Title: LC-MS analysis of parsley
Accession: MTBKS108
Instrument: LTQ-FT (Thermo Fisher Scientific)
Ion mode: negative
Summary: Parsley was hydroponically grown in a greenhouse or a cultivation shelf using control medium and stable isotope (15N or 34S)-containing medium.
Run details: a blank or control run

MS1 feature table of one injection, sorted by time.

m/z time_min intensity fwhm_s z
1104.9979 74.16 3.8e3 28 -
581.6158 74.24 5.1e3 13 -
526.2265 74.24 4.6e3 10 -
650.0406 74.24 4.5e3 11 -
480.4674 74.24 3.4e3 17 -
251.0715 74.48 6.9e4 25 -
251.0716 74.85 5.1e4 23 -
251.0717 75.17 3.6e4 66 -
601.3232 75.28 1.5e4 23 1
309.1711 75.50 3.9e3 26 1
251.0719 76.51 1.3e4 14 -
279.1606 77.57 1.2e4 23 1
251.0718 77.63 8.6e3 17 -
330.9801 78.90 1.2e4 52 1
311.1690 79.44 5.3e3 279 1
251.0718 79.82 3.7e3 50 -
530.9676 80.09 3.7e3 1091 -
251.0718 80.76 3.6e3 101 -
485.2823 81.27 1.4e5 167 1
340.2037 81.64 3.9e3 77 -
339.2003 81.99 2.3e4 223 1
340.2037 82.77 4.3e3 97 -
311.1690 83.33 3.8e3 57 -
784.4481 83.44 3.8e3 19 1
784.4480 85.51 5.4e3 25 1
277.1449 85.98 4.0e3 25 1
407.2659 86.67 4.5e3 225 -
743.4861 87.09 3.6e4 1474 -
339.2004 87.09 1.0e4 60 1
484.3650 87.31 5.0e3 22 1
311.1690 87.67 3.8e3 141 1
484.3649 87.93 7.3e3 25 1
630.9611 88.04 1.2e4 244 -
694.9568 88.14 3.7e3 210 -
380.9770 89.74 1.1e4 81 1
784.4477 90.06 4.3e3 15 -
786.4449 90.06 3.8e3 15 1
784.4485 90.32 4.7e3 9 1
407.2659 92.59 7.1e3 366 -
1088.7955 93.13 6.7e3 12 1
804.5058 93.13 6.5e3 12 1
1078.7669 93.13 5.9e3 18 1
854.4884 93.13 4.7e3 15 1
784.4478 93.13 4.4e3 12 1
794.4771 93.13 4.1e3 9 1
581.6050 94.38 3.7e3 41 -
650.0299 94.38 3.3e3 32 -
581.5738 95.06 3.8e3 17 -
526.1873 95.06 3.5e3 14 -
649.9951 95.06 3.3e3 12 -
403.2494 95.11 1.4e4 23 1
581.6181 95.50 3.4e3 35 -
581.6115 95.74 4.4e3 26 -
650.0339 95.74 3.7e3 32 -
526.2207 95.74 3.6e3 38 -
784.4478 95.79 4.4e3 17 -
1088.7953 95.84 1.0e4 17 1
804.5058 95.84 9.3e3 17 1
1078.7676 95.84 7.6e3 17 1
854.4883 95.84 5.8e3 17 1
794.4771 95.84 4.5e3 20 -
581.6087 96.56 3.5e3 26 -
425.3276 96.86 4.7e3 84 1
526.2126 97.05 3.4e3 24 -
581.6174 97.10 3.8e3 24 -
581.5761 97.24 3.3e3 11 -
526.1974 97.34 3.7e3 14 -
581.5854 97.34 3.7e3 11 -
650.0083 97.34 3.3e3 14 -
1088.7961 97.48 1.3e4 11 1
804.5058 97.48 9.1e3 11 1
1078.7676 97.48 8.1e3 11 1
854.4891 97.48 6.3e3 11 1
794.4774 97.48 5.0e3 11 -
784.4480 97.48 3.8e3 17 -
650.0352 97.48 3.5e3 34 -
650.0214 97.57 3.5e3 11 -
581.5919 97.72 3.8e3 17 -
526.2039 97.72 3.5e3 20 -
369.3014 97.86 6.1e3 28 1
650.0088 97.95 3.5e3 51 -
1088.7960 98.00 2.8e4 11 1
804.5059 98.00 2.0e4 11 1
1078.7681 98.00 1.3e4 11 1
854.4889 98.00 1.0e4 14 1
794.4771 98.00 8.9e3 11 1
784.4478 98.00 5.3e3 11 1
758.5006 98.00 5.1e3 14 1
524.1936 98.00 3.6e3 14 -
836.4770 98.00 3.3e3 17 1
581.6040 98.47 4.2e3 28 -
526.2145 98.47 3.9e3 39 -
526.2019 98.75 4.1e3 52 -
649.9969 98.93 3.9e3 36 -
581.5770 98.98 4.1e3 41 -
539.3381 99.07 5.6e3 27 1
526.1903 99.25 3.8e3 33 -
581.6061 99.43 4.6e3 25 -
650.0279 99.43 4.6e3 25 -
526.2164 99.43 4.3e3 35 -
